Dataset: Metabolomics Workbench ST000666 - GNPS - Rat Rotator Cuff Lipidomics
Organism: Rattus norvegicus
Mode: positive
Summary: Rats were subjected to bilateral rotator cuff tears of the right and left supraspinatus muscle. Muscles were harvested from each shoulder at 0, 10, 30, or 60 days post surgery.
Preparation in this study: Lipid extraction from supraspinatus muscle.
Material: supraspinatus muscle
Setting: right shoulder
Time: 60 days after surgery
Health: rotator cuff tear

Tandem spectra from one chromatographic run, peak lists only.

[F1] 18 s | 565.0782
| m/z | rel. int. |
|---|---|
| 565.0815 | 66 |
| 371.0533 | 999 |
| 329.0064 | 168 |
| 310.9962 | 65 |
| 268.9492 | 31 |
| 195.0349 | 285 |

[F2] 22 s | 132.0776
| m/z | rel. int. |
|---|---|
| 132.0771 | 999 |
| 115.0505 | 63 |
| 114.0665 | 103 |
| 90.0564 | 850 |
| 87.0804 | 43 |
| 87.0570 | 154 |
| 86.0725 | 42 |
| 72.0576 | 43 |
| 69.0470 | 22 |
| 58.0549 | 23 |

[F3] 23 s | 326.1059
| m/z | rel. int. |
|---|---|
| 326.1070 | 144 |
| 266.1526 | 176 |
| 265.9457 | 286 |
| 263.1374 | 275 |
| 263.1112 | 895 |
| 263.0618 | 101 |
| 262.9878 | 65 |
| 262.9248 | 122 |
| 262.7589 | 67 |
| 244.0760 | 451 |
| 242.0667 | 97 |
| 226.1018 | 63 |
| 207.9890 | 299 |
| 204.1228 | 999 |
| 192.0141 | 483 |
| 185.9591 | 222 |
| 185.0070 | 186 |
| 112.8949 | 171 |

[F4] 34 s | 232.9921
| m/z | rel. int. |
|---|---|
| 232.9915 | 985 |
| 228.1948 | 999 |
| 228.1713 | 32 |
| 228.1551 | 96 |
| 215.1365 | 83 |
| 211.1823 | 123 |
| 211.1674 | 225 |
| 210.1834 | 61 |
| 193.1593 | 360 |
| 175.1463 | 476 |
| 165.1614 | 109 |
| 163.0712 | 36 |
| 151.1502 | 35 |
| 149.1362 | 26 |

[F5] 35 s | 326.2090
| m/z | rel. int. |
|---|---|
| 326.2081 | 999 |
| 309.2310 | 14 |
| 291.1946 | 19 |
| 284.1575 | 51 |
| 266.2094 | 20 |
| 266.1534 | 295 |
| 266.1157 | 76 |
| 261.1626 | 33 |
| 261.1081 | 167 |
| 239.1543 | 30 |
| 239.1354 | 38 |
| 232.9905 | 107 |
| 211.1711 | 16 |
| 166.0963 | 14 |
| 165.1028 | 16 |
| 163.0756 | 47 |
| 132.0772 | 22 |
| 59.0629 | 29 |

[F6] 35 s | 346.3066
| m/z | rel. int. |
|---|---|
| 346.3080 | 220 |
| 326.2458 | 67 |
| 326.2098 | 782 |
| 325.1855 | 30 |
| 286.2368 | 28 |
| 284.1548 | 47 |
| 268.2378 | 39 |
| 266.2151 | 27 |
| 266.1749 | 27 |
| 266.1535 | 145 |
| 261.1366 | 38 |
| 261.1117 | 104 |
| 255.1221 | 20 |
| 239.1674 | 22 |
| 232.9904 | 28 |
| 59.0633 | 999 |

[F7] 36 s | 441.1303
| m/z | rel. int. |
|---|---|
| 441.1336 | 342 |
| 432.2349 | 323 |
| 432.1897 | 67 |
| 415.2125 | 999 |
| 415.1570 | 43 |
| 409.1624 | 635 |
| 406.1997 | 182 |
| 404.2018 | 42 |
| 387.1798 | 297 |
| 346.3123 | 130 |
| 326.2076 | 50 |
| 281.1349 | 98 |
| 277.1179 | 32 |
| 267.1216 | 37 |
| 238.0885 | 37 |
| 212.1191 | 81 |
| 195.0918 | 40 |
| 59.0620 | 37 |

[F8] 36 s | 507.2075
| m/z | rel. int. |
|---|---|
| 507.2058 | 945 |
| 505.2068 | 999 |
| 490.1792 | 89 |
| 488.1800 | 82 |
| 471.1593 | 94 |
| 441.1317 | 64 |
| 415.2083 | 116 |
| 409.1625 | 78 |
| 355.1923 | 108 |
| 353.1955 | 337 |
| 338.1663 | 158 |
| 336.1693 | 519 |
| 319.1408 | 190 |
| 201.1811 | 230 |
| 184.1547 | 310 |
| 172.0440 | 66 |
| 170.0469 | 163 |
| 167.1288 | 93 |

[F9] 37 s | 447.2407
| m/z | rel. int. |
|---|---|
| 447.2400 | 125 |
| 372.2420 | 999 |
| 358.2255 | 29 |
| 356.2123 | 216 |
| 195.0345 | 44 |
| 59.0626 | 48 |

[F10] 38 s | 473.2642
| m/z | rel. int. |
|---|---|
| 473.2635 | 999 |
| 453.1672 | 286 |
| 59.0636 | 251 |

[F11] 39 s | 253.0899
| m/z | rel. int. |
|---|---|
| 253.0878 | 83 |
| 217.0176 | 47 |
| 195.0355 | 999 |
| 170.0477 | 26 |
| 153.0209 | 23 |
| 152.9894 | 22 |
| 134.9781 | 24 |
| 116.9683 | 313 |
| 59.0636 | 382 |

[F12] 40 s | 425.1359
| m/z | rel. int. |
|---|---|
| 425.1354 | 999 |
| 415.2970 | 32 |
| 415.2779 | 44 |
| 415.2125 | 838 |
| 414.9457 | 17 |
| 397.1977 | 30 |
| 315.1192 | 71 |
| 295.1184 | 26 |
| 221.1277 | 17 |

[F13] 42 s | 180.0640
| m/z | rel. int. |
|---|---|
| 180.0648 | 506 |
| 162.0549 | 822 |
| 149.0581 | 999 |
| 149.0201 | 203 |
| 134.0589 | 66 |
| 59.0634 | 793 |
| 53.0405 | 251 |
| 51.0328 | 41 |
| 51.0258 | 41 |

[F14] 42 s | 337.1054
| m/z | rel. int. |
|---|---|
| 337.1030 | 999 |
| 315.1987 | 57 |
| 315.1845 | 110 |
| 313.0562 | 35 |
| 297.1239 | 34 |
| 295.0607 | 34 |
| 295.0364 | 81 |
| 279.0936 | 74 |
| 254.9799 | 32 |
| 253.0315 | 31 |
| 237.0815 | 399 |
| 232.9921 | 111 |
| 225.1969 | 89 |
| 219.2064 | 44 |
| 195.0357 | 558 |
| 149.0603 | 462 |
| 143.1546 | 76 |
| 59.0628 | 72 |

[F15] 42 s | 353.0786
| m/z | rel. int. |
|---|---|
| 353.0804 | 879 |
| 337.1896 | 73 |
| 337.1033 | 999 |
| 335.2959 | 72 |
| 315.1952 | 58 |
| 311.0128 | 197 |
| 295.0336 | 86 |
| 293.0074 | 77 |
| 279.0958 | 98 |
| 269.0022 | 100 |
| 250.9926 | 168 |
| 237.0837 | 152 |
| 232.9817 | 147 |
| 225.2009 | 94 |
| 195.0359 | 246 |
| 148.8888 | 115 |
| 146.8750 | 63 |
| 59.0625 | 205 |

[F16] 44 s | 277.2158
| m/z | rel. int. |
|---|---|
| 277.2136 | 999 |
| 157.0291 | 251 |
| 149.1367 | 570 |
| 131.0924 | 229 |
| 130.9059 | 153 |
| 59.0625 | 51 |

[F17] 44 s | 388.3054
| m/z | rel. int. |
|---|---|
| 388.3047 | 999 |
| 353.2937 | 143 |
| 335.2977 | 93 |
| 332.1300 | 46 |
| 317.2755 | 60 |
| 277.2137 | 294 |
| 277.1782 | 85 |
| 277.1514 | 28 |
| 277.0692 | 28 |
| 276.0722 | 56 |
| 259.1633 | 41 |
| 203.1877 | 48 |
| 176.0162 | 22 |
| 175.0168 | 45 |
| 151.1095 | 83 |
| 145.0501 | 71 |
| 85.0284 | 116 |
| 60.0863 | 39 |

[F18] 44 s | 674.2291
| m/z | rel. int. |
|---|---|
| 674.2264 | 89 |
| 616.1754 | 999 |
| 614.1793 | 122 |
| 557.1614 | 281 |
| 498.1494 | 52 |

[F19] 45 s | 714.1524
| m/z | rel. int. |
|---|---|
| 714.1483 | 974 |
| 698.1744 | 323 |
| 674.2280 | 90 |
| 674.1722 | 32 |
| 672.1373 | 812 |
| 656.1674 | 981 |
| 654.1269 | 618 |
| 638.1569 | 107 |
| 626.1578 | 54 |
| 616.1735 | 999 |
| 614.1796 | 158 |
| 612.1766 | 32 |
| 610.1414 | 213 |
| 594.1633 | 99 |
| 557.1602 | 130 |
| 537.1080 | 25 |
| 521.1376 | 165 |
| 498.1475 | 39 |

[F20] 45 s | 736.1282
| m/z | rel. int. |
|---|---|
| 736.1293 | 305 |
| 714.1464 | 409 |
| 698.1764 | 89 |
| 694.1203 | 81 |
| 676.2328 | 66 |
| 672.1357 | 999 |
| 656.1661 | 269 |
| 654.1277 | 73 |
| 642.1290 | 33 |
| 618.1781 | 207 |
| 617.1749 | 88 |
| 616.1744 | 308 |
| 614.1778 | 49 |
| 610.1393 | 152 |
| 594.1609 | 29 |
| 557.1624 | 43 |
| 537.1138 | 35 |
| 521.1353 | 35 |

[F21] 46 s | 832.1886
| m/z | rel. int. |
|---|---|
| 832.1824 | 217 |
| 810.2029 | 510 |
| 656.1675 | 26 |
| 638.1525 | 23 |
| 616.1744 | 999 |
| 557.1596 | 53 |

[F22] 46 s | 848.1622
| m/z | rel. int. |
|---|---|
| 848.1528 | 999 |
| 832.1848 | 750 |
| 810.2039 | 488 |
| 672.1398 | 108 |
| 656.1655 | 201 |
| 654.1269 | 56 |
| 642.1354 | 18 |
| 638.1523 | 18 |
| 616.1725 | 875 |
| 610.1406 | 51 |
| 594.1678 | 44 |
| 557.1698 | 35 |
| 521.1368 | 34 |

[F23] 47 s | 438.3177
| m/z | rel. int. |
|---|---|
| 438.3229 | 196 |
| 421.3488 | 58 |
| 370.2948 | 999 |
| 370.2591 | 48 |
| 319.1889 | 42 |
| 311.2178 | 27 |
| 279.2314 | 101 |
| 279.1550 | 21 |
| 279.0933 | 202 |
| 239.1515 | 46 |
| 228.2047 | 38 |
| 219.1756 | 404 |
| 219.0600 | 63 |
| 209.1531 | 23 |
| 203.1425 | 44 |
| 201.0469 | 24 |
| 191.1787 | 30 |
| 149.0222 | 23 |

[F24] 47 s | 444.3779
| m/z | rel. int. |
|---|---|
| 444.3752 | 124 |
| 438.3547 | 135 |
| 438.3265 | 208 |
| 438.3076 | 120 |
| 438.2619 | 51 |
| 438.2513 | 101 |
| 438.2139 | 80 |
| 438.1875 | 68 |
| 402.3325 | 66 |
| 375.3294 | 53 |
| 370.3559 | 52 |
| 370.2961 | 999 |
| 279.2380 | 96 |
| 279.0945 | 103 |
| 219.1754 | 323 |
| 219.0561 | 48 |
| 203.1465 | 99 |
| 59.0638 | 140 |

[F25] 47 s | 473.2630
| m/z | rel. int. |
|---|---|
| 473.2630 | 999 |
| 444.3947 | 45 |
| 444.3818 | 89 |
| 444.2333 | 84 |
| 438.3633 | 123 |
| 438.3214 | 176 |
| 438.2493 | 39 |
| 421.3488 | 39 |
| 390.9814 | 37 |
| 370.3505 | 36 |
| 370.2970 | 522 |
| 370.2555 | 72 |
| 279.2251 | 39 |
| 279.0901 | 108 |
| 239.1459 | 36 |
| 219.1750 | 123 |
| 203.1392 | 40 |
| 59.0633 | 855 |

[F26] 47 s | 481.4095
| m/z | rel. int. |
|---|---|
| 481.4075 | 442 |
| 473.3146 | 64 |
| 473.2669 | 999 |
| 444.3735 | 136 |
| 438.3185 | 244 |
| 438.2670 | 90 |
| 438.1858 | 56 |
| 427.3214 | 89 |
| 426.3437 | 44 |
| 423.3632 | 50 |
| 412.9608 | 33 |
| 370.2960 | 470 |
| 279.0907 | 72 |
| 239.1507 | 37 |
| 233.1632 | 41 |
| 219.1741 | 95 |
| 195.0345 | 82 |
| 59.0636 | 162 |

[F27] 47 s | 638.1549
| m/z | rel. int. |
|---|---|
| 638.1583 | 59 |
| 594.1581 | 43 |
| 521.1350 | 128 |
| 481.4106 | 490 |
| 481.3733 | 39 |
| 481.3392 | 39 |
| 473.3680 | 96 |
| 473.2651 | 999 |
| 444.3853 | 150 |
| 444.2614 | 162 |
| 438.3213 | 313 |
| 438.2041 | 49 |
| 423.3501 | 109 |
| 421.3343 | 49 |
| 370.2918 | 237 |
| 279.0941 | 84 |
| 219.1730 | 79 |
| 195.0350 | 50 |

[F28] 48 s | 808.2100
| m/z | rel. int. |
|---|---|
| 808.2112 | 228 |
| 734.2595 | 42 |
| 674.2277 | 121 |
| 656.1783 | 31 |
| 616.1765 | 999 |
| 614.1794 | 184 |
| 557.1608 | 33 |

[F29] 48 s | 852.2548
| m/z | rel. int. |
|---|---|
| 852.2504 | 185 |
| 808.2101 | 276 |
| 734.2587 | 29 |
| 674.2310 | 92 |
| 656.1694 | 33 |
| 616.1747 | 999 |
| 614.1777 | 518 |

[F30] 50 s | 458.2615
| m/z | rel. int. |
|---|---|
| 458.2584 | 101 |
| 423.3578 | 201 |
| 423.3140 | 34 |
| 423.2678 | 37 |
| 423.2543 | 26 |
| 423.2029 | 27 |
| 406.3300 | 31 |
| 405.2973 | 24 |
| 389.3141 | 21 |
| 388.3212 | 90 |
| 371.2932 | 86 |
| 264.2319 | 372 |
| 219.1738 | 999 |
| 203.1444 | 108 |
| 187.1596 | 22 |
| 177.0444 | 29 |
| 59.0633 | 33 |

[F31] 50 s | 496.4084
| m/z | rel. int. |
|---|---|
| 493.3515 | 122 |
| 493.2272 | 179 |
| 493.2085 | 319 |
| 476.2925 | 83 |
| 458.3727 | 118 |
| 458.2256 | 147 |
| 451.1660 | 999 |
| 433.1530 | 231 |
| 423.3559 | 176 |
| 423.2995 | 70 |
| 395.1001 | 521 |
| 387.1920 | 273 |
| 377.0944 | 159 |
| 331.1328 | 578 |
| 283.1755 | 174 |
| 264.2342 | 221 |
| 219.1747 | 321 |
| 59.0635 | 406 |

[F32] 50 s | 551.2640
| m/z | rel. int. |
|---|---|
| 551.2623 | 999 |
| 549.5214 | 22 |
| 496.4216 | 226 |
| 496.3035 | 32 |
| 493.2080 | 102 |
| 479.3988 | 17 |
| 451.1875 | 32 |
| 451.1642 | 92 |
| 433.1544 | 47 |
| 423.2531 | 17 |
| 421.3341 | 31 |
| 395.1015 | 38 |
| 387.1968 | 26 |
| 377.0960 | 49 |
| 331.1324 | 52 |
| 283.1794 | 45 |
| 219.1839 | 29 |
| 59.0635 | 232 |

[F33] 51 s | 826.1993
| m/z | rel. int. |
|---|---|
| 826.1992 | 999 |
| 808.1932 | 34 |
| 632.1713 | 944 |
| 616.1759 | 133 |
| 614.1613 | 40 |
| 551.2646 | 555 |

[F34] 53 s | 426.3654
| m/z | rel. int. |
|---|---|
| 426.3675 | 815 |
| 414.3603 | 34 |
| 414.3211 | 999 |
| 409.3084 | 56 |
| 409.2840 | 34 |
| 391.2751 | 26 |
| 384.1389 | 29 |
| 368.2282 | 32 |
| 355.2570 | 61 |
| 350.3098 | 39 |
| 349.2538 | 25 |
| 328.0282 | 24 |
| 279.1191 | 25 |
| 59.0638 | 584 |

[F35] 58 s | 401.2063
| m/z | rel. int. |
|---|---|
| 401.2075 | 173 |
| 365.2966 | 42 |
| 365.2150 | 29 |
| 365.1360 | 999 |
| 343.1566 | 23 |
| 335.2499 | 26 |
| 335.2350 | 26 |
| 163.0748 | 182 |
| 59.0632 | 866 |

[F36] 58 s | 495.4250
| m/z | rel. int. |
|---|---|
| 495.4247 | 981 |
| 493.8684 | 22 |
| 437.3733 | 352 |
| 419.3947 | 21 |
| 401.3018 | 20 |
| 401.2876 | 27 |
| 401.2290 | 50 |
| 401.2027 | 280 |
| 365.2615 | 32 |
| 365.1340 | 999 |
| 365.1092 | 37 |
| 364.9718 | 38 |
| 243.1015 | 21 |
| 163.0758 | 150 |
| 59.0631 | 388 |

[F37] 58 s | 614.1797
| m/z | rel. int. |
|---|---|
| 614.1785 | 999 |
| 612.2468 | 13 |
| 555.2012 | 12 |
| 555.1697 | 83 |
| 541.1465 | 13 |
| 496.1505 | 6 |
| 495.4235 | 272 |
| 495.3577 | 27 |
| 437.3701 | 83 |
| 420.3441 | 10 |
| 402.3443 | 15 |
| 401.2219 | 14 |
| 401.2052 | 60 |
| 365.1350 | 204 |
| 343.1461 | 8 |
| 335.2370 | 12 |

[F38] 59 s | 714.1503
| m/z | rel. int. |
|---|---|
| 714.1445 | 147 |
| 674.2235 | 95 |
| 672.1351 | 98 |
| 654.1234 | 84 |
| 616.1751 | 999 |
| 614.1763 | 189 |
| 610.1422 | 23 |
| 557.1605 | 177 |

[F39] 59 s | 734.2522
| m/z | rel. int. |
|---|---|
| 734.2493 | 35 |
| 714.1506 | 91 |
| 674.2265 | 187 |
| 672.1345 | 204 |
| 616.1746 | 999 |
| 614.1736 | 79 |
| 557.1598 | 76 |

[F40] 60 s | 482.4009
| m/z | rel. int. |
|---|---|
| 482.4041 | 999 |
| 465.3778 | 235 |
| 465.3318 | 34 |
| 447.2389 | 33 |
| 441.1187 | 45 |
| 437.3768 | 201 |
| 420.3456 | 77 |
| 419.3548 | 32 |
| 402.3445 | 34 |
| 399.1529 | 61 |
| 385.3099 | 42 |
| 384.3293 | 50 |
| 283.1738 | 648 |
| 239.1482 | 27 |
| 177.1109 | 73 |
| 133.0847 | 35 |
| 89.0599 | 30 |
| 59.0634 | 46 |

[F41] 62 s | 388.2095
| m/z | rel. int. |
|---|---|
| 388.2132 | 174 |
| 371.3191 | 80 |
| 371.2054 | 68 |
| 371.1858 | 21 |
| 353.3050 | 46 |
| 353.2707 | 42 |
| 335.2916 | 204 |
| 315.1317 | 51 |
| 243.1978 | 47 |
| 237.1820 | 47 |
| 237.0817 | 496 |
| 195.0357 | 999 |
| 194.0522 | 26 |
| 175.0151 | 30 |
| 163.0729 | 47 |

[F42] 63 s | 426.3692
| m/z | rel. int. |
|---|---|
| 426.3676 | 999 |
| 409.3120 | 46 |
| 388.3354 | 70 |
| 388.3140 | 47 |
| 388.2798 | 250 |
| 388.2122 | 467 |
| 371.3142 | 91 |
| 371.2700 | 39 |
| 371.2000 | 147 |
| 368.3170 | 45 |
| 353.3094 | 138 |
| 335.2950 | 342 |
| 317.2822 | 78 |
| 315.1353 | 126 |
| 282.9741 | 60 |
| 237.0820 | 182 |
| 195.0341 | 281 |
| 59.0630 | 682 |

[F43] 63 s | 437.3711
| m/z | rel. int. |
|---|---|
| 437.3723 | 999 |
| 426.3687 | 512 |
| 426.2922 | 78 |
| 420.3485 | 269 |
| 419.3640 | 111 |
| 403.3244 | 131 |
| 402.3376 | 342 |
| 388.2097 | 35 |
| 385.3094 | 225 |
| 384.3266 | 213 |
| 367.3026 | 85 |
| 353.2989 | 29 |
| 335.2914 | 35 |
| 292.9089 | 35 |
| 247.2043 | 33 |
| 187.1469 | 46 |
| 145.0993 | 34 |
| 59.0634 | 129 |

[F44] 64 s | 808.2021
| m/z | rel. int. |
|---|---|
| 808.2067 | 889 |
| 616.1705 | 25 |
| 614.1794 | 999 |
| 555.1642 | 28 |
| 437.3722 | 145 |
| 437.2619 | 21 |
| 420.3495 | 34 |
| 402.3352 | 38 |
| 385.3083 | 23 |
| 384.3234 | 21 |

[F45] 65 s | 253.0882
| m/z | rel. int. |
|---|---|
| 253.0895 | 79 |
| 195.0359 | 999 |
| 134.9782 | 22 |
| 116.9683 | 281 |
| 59.0637 | 359 |

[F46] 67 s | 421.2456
| m/z | rel. int. |
|---|---|
| 421.2453 | 999 |
| 379.1985 | 42 |
| 363.2220 | 34 |
| 339.2288 | 18 |
| 338.9678 | 69 |
| 304.2994 | 819 |
| 304.2635 | 29 |
| 304.2328 | 108 |
| 304.1883 | 36 |
| 275.0076 | 25 |
| 272.1276 | 65 |
| 269.1652 | 55 |
| 262.9794 | 31 |
| 257.0033 | 32 |
| 253.1352 | 50 |
| 212.2364 | 125 |
| 176.1060 | 63 |
| 59.0639 | 21 |

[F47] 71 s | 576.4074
| m/z | rel. int. |
|---|---|
| 576.4050 | 115 |
| 568.3343 | 999 |
| 559.3774 | 26 |
| 550.3263 | 56 |
| 398.3281 | 63 |
| 184.0727 | 318 |

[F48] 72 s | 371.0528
| m/z | rel. int. |
|---|---|
| 371.0547 | 771 |
| 355.3199 | 586 |
| 355.2178 | 73 |
| 353.3182 | 52 |
| 353.2695 | 52 |
| 337.3133 | 86 |
| 335.2970 | 71 |
| 329.0063 | 280 |
| 319.2983 | 61 |
| 310.9987 | 128 |
| 309.3124 | 47 |
| 301.1389 | 345 |
| 268.9517 | 81 |
| 263.2387 | 49 |
| 195.0351 | 999 |
| 175.0158 | 44 |
| 116.9683 | 118 |
| 59.0640 | 85 |

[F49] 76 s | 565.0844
| m/z | rel. int. |
|---|---|
| 565.0764 | 72 |
| 548.2705 | 185 |
| 526.2887 | 210 |
| 505.2287 | 51 |
| 504.1878 | 62 |
| 478.3199 | 52 |
| 385.2716 | 282 |
| 371.0524 | 999 |
| 353.0401 | 23 |
| 329.0064 | 140 |
| 310.9960 | 53 |
| 268.9486 | 30 |
| 195.0346 | 283 |

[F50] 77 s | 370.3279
| m/z | rel. int. |
|---|---|
| 370.3311 | 258 |
| 355.3032 | 85 |
| 352.3209 | 250 |
| 352.2925 | 47 |
| 337.3127 | 214 |
| 337.2736 | 102 |
| 337.2333 | 97 |
| 335.2944 | 175 |
| 325.2266 | 999 |
| 317.2893 | 72 |
| 295.0375 | 65 |
| 279.0941 | 121 |
| 263.2371 | 49 |
| 228.1951 | 128 |
| 211.1606 | 47 |
| 179.1432 | 50 |
| 176.1059 | 424 |
| 175.1472 | 47 |

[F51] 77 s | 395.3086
| m/z | rel. int. |
|---|---|
| 395.3132 | 999 |
| 378.3171 | 60 |
| 373.3250 | 60 |
| 373.2489 | 43 |
| 373.2012 | 34 |
| 370.3341 | 55 |
| 355.3181 | 255 |
| 352.3186 | 204 |
| 337.3327 | 73 |
| 337.3088 | 226 |
| 335.2953 | 128 |
| 325.2547 | 48 |
| 325.2271 | 371 |
| 319.3018 | 103 |
| 295.0345 | 38 |
| 289.9460 | 45 |
| 235.2043 | 34 |
| 201.0465 | 71 |

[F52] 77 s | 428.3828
| m/z | rel. int. |
|---|---|
| 428.3828 | 244 |
| 395.3513 | 36 |
| 395.3126 | 999 |
| 395.2112 | 29 |
| 395.0835 | 80 |
| 370.3405 | 42 |
| 355.3167 | 184 |
| 352.3371 | 27 |
| 352.3287 | 27 |
| 337.3122 | 117 |
| 335.2953 | 30 |
| 335.0687 | 40 |
| 325.2346 | 88 |
| 325.2216 | 92 |
| 319.2969 | 62 |
| 301.2822 | 57 |
| 219.0524 | 38 |
| 59.0622 | 320 |

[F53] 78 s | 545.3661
| m/z | rel. int. |
|---|---|
| 542.3220 | 322 |
| 527.3311 | 141 |
| 502.2915 | 143 |
| 483.2477 | 145 |
| 448.3415 | 175 |
| 361.2741 | 165 |
| 337.2738 | 25 |
| 185.0759 | 238 |
| 184.0726 | 999 |
| 104.1066 | 23 |

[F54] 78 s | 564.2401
| m/z | rel. int. |
|---|---|
| 564.2430 | 53 |
| 545.3405 | 999 |
| 542.3218 | 36 |
| 527.3320 | 54 |
| 503.1853 | 102 |
| 185.0760 | 60 |
| 184.0730 | 223 |

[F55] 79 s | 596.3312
| m/z | rel. int. |
|---|---|
| 596.3342 | 999 |
| 564.2407 | 50 |
| 545.3404 | 542 |
| 542.3237 | 26 |
| 527.3347 | 36 |
| 503.1870 | 173 |
| 461.2010 | 18 |
| 367.1901 | 22 |
| 184.0727 | 729 |

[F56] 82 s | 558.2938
| m/z | rel. int. |
|---|---|
| 558.2920 | 99 |
| 544.3379 | 999 |
| 526.3280 | 79 |
| 520.3383 | 444 |
| 502.3439 | 24 |
| 502.3240 | 28 |
| 502.2656 | 20 |
| 499.2249 | 21 |
| 184.0731 | 300 |

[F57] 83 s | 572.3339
| m/z | rel. int. |
|---|---|
| 572.3323 | 999 |
| 570.4736 | 21 |
| 570.3553 | 515 |
| 558.2920 | 75 |
| 552.3362 | 31 |
| 544.3388 | 391 |
| 526.3306 | 29 |
| 520.3390 | 164 |
| 502.3320 | 30 |
| 499.2213 | 31 |
| 184.0726 | 920 |

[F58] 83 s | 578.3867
| m/z | rel. int. |
|---|---|
| 578.3919 | 106 |
| 572.3322 | 999 |
| 572.1742 | 21 |
| 570.3531 | 240 |
| 558.2951 | 41 |
| 544.3691 | 28 |
| 544.3383 | 168 |
| 520.3374 | 760 |
| 502.3335 | 57 |
| 184.0727 | 594 |

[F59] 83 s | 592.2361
| m/z | rel. int. |
|---|---|
| 592.2341 | 271 |
| 578.3946 | 58 |
| 578.3442 | 35 |
| 575.4165 | 43 |
| 572.3337 | 568 |
| 572.1769 | 22 |
| 570.3555 | 136 |
| 564.2388 | 46 |
| 544.3394 | 106 |
| 533.2748 | 24 |
| 520.3384 | 999 |
| 503.1780 | 29 |
| 502.3236 | 111 |
| 423.2273 | 27 |
| 367.1966 | 98 |
| 337.2742 | 31 |
| 184.0725 | 226 |

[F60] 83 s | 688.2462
| m/z | rel. int. |
|---|---|
| 688.2458 | 217 |
| 630.1919 | 999 |
| 628.1923 | 116 |
| 592.4335 | 163 |
| 592.3341 | 207 |
| 592.2359 | 282 |
| 578.3949 | 64 |
| 575.4006 | 74 |
| 572.3369 | 241 |
| 570.3792 | 32 |
| 570.3557 | 51 |
| 564.2368 | 35 |
| 544.3461 | 99 |
| 533.2640 | 39 |
| 520.3373 | 593 |
| 503.1986 | 44 |
| 367.1939 | 117 |
| 184.0725 | 33 |

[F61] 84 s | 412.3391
| m/z | rel. int. |
|---|---|
| 412.3393 | 999 |
| 359.2971 | 33 |
| 354.1964 | 43 |
| 353.2692 | 25 |
| 352.0401 | 11 |
| 311.0270 | 10 |
| 218.0214 | 128 |
| 217.0199 | 150 |
| 149.0206 | 23 |
| 146.8675 | 7 |
| 144.0951 | 28 |
| 85.0313 | 53 |
| 60.0849 | 22 |
| 59.0629 | 43 |
| 59.0512 | 9 |

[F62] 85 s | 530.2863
| m/z | rel. int. |
|---|---|
| 530.2842 | 947 |
| 478.3123 | 942 |
| 474.3561 | 90 |
| 460.2787 | 49 |
| 434.2586 | 35 |
| 389.2685 | 999 |
| 337.2735 | 193 |
| 330.2761 | 28 |
| 269.2252 | 37 |
| 203.1793 | 47 |
| 157.0478 | 35 |
| 103.0388 | 30 |

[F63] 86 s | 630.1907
| m/z | rel. int. |
|---|---|
| 630.1901 | 999 |
| 628.1890 | 10 |
| 571.1802 | 61 |
| 557.1821 | 11 |
| 557.1611 | 57 |
| 530.4123 | 10 |
| 530.2872 | 349 |
| 530.2360 | 65 |
| 498.1474 | 16 |
| 478.3180 | 125 |
| 474.3577 | 18 |
| 460.2794 | 10 |
| 389.2689 | 433 |
| 337.2716 | 22 |
| 330.2773 | 20 |
| 269.2247 | 13 |
| 203.1772 | 18 |
| 184.0723 | 12 |

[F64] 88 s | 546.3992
| m/z | rel. int. |
|---|---|
| 546.3963 | 999 |
| 529.3713 | 294 |
| 528.3414 | 21 |
| 496.3394 | 520 |
| 478.3295 | 32 |
| 403.2300 | 71 |
| 335.2574 | 17 |
| 291.2315 | 60 |
| 247.2046 | 27 |
| 209.1159 | 14 |
| 184.0727 | 649 |
| 177.1116 | 17 |
| 165.0895 | 19 |
| 133.0857 | 14 |

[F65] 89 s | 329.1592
| m/z | rel. int. |
|---|---|
| 269.1901 | 142 |
| 268.2694 | 68 |
| 227.1421 | 106 |
| 217.0350 | 99 |
| 213.1283 | 112 |
| 213.0726 | 70 |
| 195.0319 | 67 |
| 187.1108 | 999 |
| 185.0824 | 115 |
| 184.8537 | 65 |
| 171.1163 | 79 |
| 171.0806 | 188 |
| 157.0660 | 84 |
| 157.0125 | 204 |
| 154.0852 | 48 |
| 139.0030 | 301 |
| 129.0201 | 103 |
| 59.0646 | 118 |

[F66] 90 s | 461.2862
| m/z | rel. int. |
|---|---|
| 461.2870 | 524 |
| 403.3555 | 98 |
| 403.2319 | 544 |
| 400.3419 | 999 |
| 361.2235 | 417 |
| 341.2791 | 40 |
| 329.1592 | 757 |
| 273.0965 | 388 |
| 269.1356 | 69 |
| 259.1533 | 622 |
| 250.9966 | 35 |
| 217.0333 | 329 |
| 213.0751 | 276 |
| 195.0311 | 33 |
| 185.0805 | 766 |
| 157.0150 | 36 |
| 139.0026 | 135 |
| 59.0631 | 934 |

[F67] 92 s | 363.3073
| m/z | rel. int. |
|---|---|
| 363.3115 | 999 |
| 327.2596 | 64 |
| 322.1987 | 64 |
| 280.1994 | 40 |
| 251.0473 | 119 |
| 242.9841 | 55 |
| 217.9285 | 17 |
| 198.9769 | 50 |
| 195.1243 | 570 |
| 195.0382 | 176 |
| 177.1082 | 63 |
| 151.0988 | 58 |
| 133.0788 | 14 |
| 85.1000 | 18 |
| 59.0701 | 33 |
| 59.0628 | 64 |
| 57.0745 | 141 |

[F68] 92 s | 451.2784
| m/z | rel. int. |
|---|---|
| 451.2811 | 404 |
| 433.2803 | 123 |
| 409.1985 | 120 |
| 408.9788 | 670 |
| 391.2595 | 117 |
| 390.9721 | 538 |
| 390.8963 | 88 |
| 363.3123 | 999 |
| 363.2936 | 146 |
| 363.2683 | 85 |
| 340.2132 | 82 |
| 322.8761 | 329 |
| 250.9754 | 188 |
| 232.9619 | 68 |
| 195.1219 | 152 |
| 195.0338 | 59 |
| 184.0729 | 349 |
| 59.0640 | 325 |

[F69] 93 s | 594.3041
| m/z | rel. int. |
|---|---|
| 594.3069 | 919 |
| 534.2865 | 82 |
| 505.2086 | 30 |
| 498.3442 | 999 |
| 480.3334 | 105 |
| 478.2614 | 60 |
| 475.2199 | 31 |
| 458.3471 | 71 |
| 449.1982 | 26 |
| 441.3229 | 117 |
| 419.1877 | 32 |
| 369.2070 | 39 |
| 315.1779 | 26 |
| 186.0783 | 63 |
| 185.0751 | 71 |
| 184.0724 | 224 |
| 162.9439 | 25 |
| 104.1075 | 29 |

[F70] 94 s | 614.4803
| m/z | rel. int. |
|---|---|
| 614.4800 | 447 |
| 597.4552 | 53 |
| 594.3767 | 118 |
| 594.3062 | 999 |
| 594.2539 | 53 |
| 555.1677 | 252 |
| 534.2903 | 164 |
| 498.3435 | 416 |
| 496.1552 | 42 |
| 480.3354 | 43 |
| 478.2601 | 87 |
| 475.2157 | 53 |
| 458.3502 | 48 |
| 449.1972 | 63 |
| 419.1945 | 41 |
| 415.2520 | 49 |
| 369.2106 | 53 |
| 184.0743 | 35 |

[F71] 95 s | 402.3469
| m/z | rel. int. |
|---|---|
| 402.3474 | 999 |
| 380.3371 | 159 |
| 363.3098 | 712 |
| 363.2748 | 18 |
| 343.2776 | 46 |
| 338.9619 | 33 |
| 319.2830 | 28 |
| 195.1231 | 94 |
| 177.1124 | 21 |
| 85.0291 | 36 |

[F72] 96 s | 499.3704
| m/z | rel. int. |
|---|---|
| 497.7740 | 64 |
| 481.3355 | 340 |
| 454.3342 | 35 |
| 454.2909 | 324 |
| 436.2802 | 29 |
| 421.3583 | 65 |
| 421.3221 | 29 |
| 421.2120 | 44 |
| 402.3491 | 415 |
| 363.3140 | 176 |
| 313.2739 | 999 |
| 257.2491 | 38 |
| 187.0818 | 132 |
| 186.0773 | 454 |
| 185.0755 | 373 |
| 184.0725 | 558 |
| 104.1082 | 62 |
| 59.0637 | 62 |

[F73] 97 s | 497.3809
| m/z | rel. int. |
|---|---|
| 495.7747 | 52 |
| 479.3321 | 428 |
| 478.3285 | 34 |
| 420.2594 | 23 |
| 314.2780 | 56 |
| 313.2728 | 30 |
| 258.1100 | 22 |
| 185.0764 | 251 |
| 184.0736 | 999 |
| 124.9999 | 23 |
| 105.1110 | 51 |
| 104.1081 | 163 |
| 86.0981 | 31 |

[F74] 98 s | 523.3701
| m/z | rel. int. |
|---|---|
| 505.3472 | 38 |
| 504.3430 | 39 |
| 497.3405 | 27 |
| 185.0755 | 208 |
| 184.0732 | 999 |
